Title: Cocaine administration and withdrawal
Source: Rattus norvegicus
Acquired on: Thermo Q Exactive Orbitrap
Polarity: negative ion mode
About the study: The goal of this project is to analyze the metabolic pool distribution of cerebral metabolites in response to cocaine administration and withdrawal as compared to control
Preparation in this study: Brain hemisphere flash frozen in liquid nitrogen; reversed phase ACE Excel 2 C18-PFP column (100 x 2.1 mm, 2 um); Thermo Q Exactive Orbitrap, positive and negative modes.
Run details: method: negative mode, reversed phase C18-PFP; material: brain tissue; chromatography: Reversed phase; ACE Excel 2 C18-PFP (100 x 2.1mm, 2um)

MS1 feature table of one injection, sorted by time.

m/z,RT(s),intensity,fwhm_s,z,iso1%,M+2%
323.1,44,2.6e4,3,-,-,-
490.9,44,1.6e4,2,1,34,-
523.1,44,1.4e4,3,-,-,-
701.8,44,9.3e3,2,-,-,-
264.2,44,8.6e3,2,-,-,-
554.0,44,8.0e3,2,-,-,-
551.7,44,7.3e3,2,-,-,-
281.0,45,3.4e4,3,1,14,-
355.3,45,2.0e4,3,-,-,-
856.7,45,1.5e4,2,-,-,-
291.1,45,1.5e4,2,-,-,-
780.6,45,8.1e3,2,-,-,-
522.2,45,6.8e3,3,-,-,-
689.8,45,6.1e3,3,-,-,-
697.1,45,2.1e4,3,-,-,-
682.3,45,2.0e4,2,-,-,-
247.0,45,1.8e4,2,-,-,-
355.1,45,1.3e4,3,-,-,-
953.8,45,1.3e4,2,-,-,-
704.9,45,1.0e4,2,-,-,-
721.1,45,9.4e3,4,1,46,-
180.1,45,9.1e3,3,-,-,-
379.0,45,7.2e3,3,-,-,-
664.9,45,6.2e3,3,1,45,-
354.1,45,2.2e4,3,-,-,-
456.0,45,1.4e4,2,-,-,-
439.1,45,1.2e4,3,1,39,-
353.0,45,1.1e4,2,-,-,-
706.0,45,1.1e4,5,1,71,-
187.1,45,8.4e3,7,-,-,-
530.3,45,6.5e3,3,-,-,-
786.1,45,6.4e3,2,1,55,-
235.1,45,5.7e3,5,-,-,-
598.3,45,5.6e3,3,1,43,-
386.9,46,2.1e4,3,-,-,-
283.2,46,9.5e3,3,1,19,-
188.1,46,8.3e3,2,-,-,-
706.9,46,6.1e3,3,-,-,-
356.2,46,5.9e3,3,-,-,-
158.0,46,3.3e4,2,-,-,-
658.1,46,2.1e4,8,1,35,16
485.0,46,1.7e4,3,1,34,-
567.0,46,1.4e4,2,1,22,-
362.1,46,1.1e4,3,-,-,-
159.0,46,1.0e4,3,-,-,-
317.2,47,7.5e3,4,-,-,-
365.1,47,1.9e4,4,-,-,-
233.1,47,1.4e4,3,1,20,-
367.1,47,9.7e3,4,-,-,-
729.1,47,8.8e3,3,1,34,-
144.1,48,2.3e4,3,-,-,-
478.8,48,1.9e4,3,1,11,-
372.1,48,1.2e4,3,-,-,-
648.0,48,1.1e4,3,-,-,-
448.2,48,1.1e4,3,1,30,19
527.2,48,9.1e3,3,-,-,-
195.0,48,8.3e3,5,-,-,-
443.0,48,7.9e3,6,-,-,-
251.1,48,3.3e4,2,-,-,-
528.0,48,1.8e4,2,-,-,-
278.1,48,1.8e4,2,1,23,-
531.9,48,1.5e4,3,1,37,-
545.2,48,1.2e4,2,1,31,-
529.0,48,1.1e4,2,-,-,-
610.1,48,9.6e3,4,1,20,-
196.1,48,9.4e3,2,-,-,-
160.1,48,9.3e3,2,-,-,-
469.1,48,8.8e3,2,-,-,-
366.1,48,8.8e3,3,-,-,-
420.1,48,7.9e3,2,-,-,-
421.0,48,7.6e3,2,-,-,-
867.8,48,6.8e3,3,1,60,-
242.2,48,6.4e3,2,-,-,-
305.1,48,6.4e3,2,-,-,-
398.2,48,6.3e3,2,-,-,-
471.0,48,6.1e3,2,1,29,-
239.2,49,1.9e4,2,1,22,-
299.1,49,1.7e4,2,1,21,11
274.2,49,1.4e4,2,-,-,-
259.2,49,1.3e4,2,1,21,-
216.1,49,1.2e4,2,-,-,-
351.1,49,1.2e4,4,1,39,-
469.9,49,1.1e4,1,-,-,-
291.1,49,8.4e3,2,-,-,-
441.2,49,8.3e3,2,1,38,-
767.1,49,8.2e3,4,1,57,-
492.9,49,8.1e3,3,-,-,-
165.1,49,8.0e3,6,-,-,-
267.2,49,7.6e3,2,-,-,-
296.2,49,7.1e3,2,-,-,-
308.1,49,7.1e3,3,-,-,-
605.0,49,6.8e3,4,-,-,-
289.1,49,6.6e3,3,-,-,-
275.2,49,6.5e3,3,-,-,-
313.1,49,6.3e3,2,-,-,-
394.2,49,6.2e3,2,1,41,-
217.1,49,5.5e3,2,-,-,-
756.7,49,2.4e4,3,1,38,13
435.0,49,1.3e4,3,1,28,-
264.1,49,8.5e3,4,-,-,-
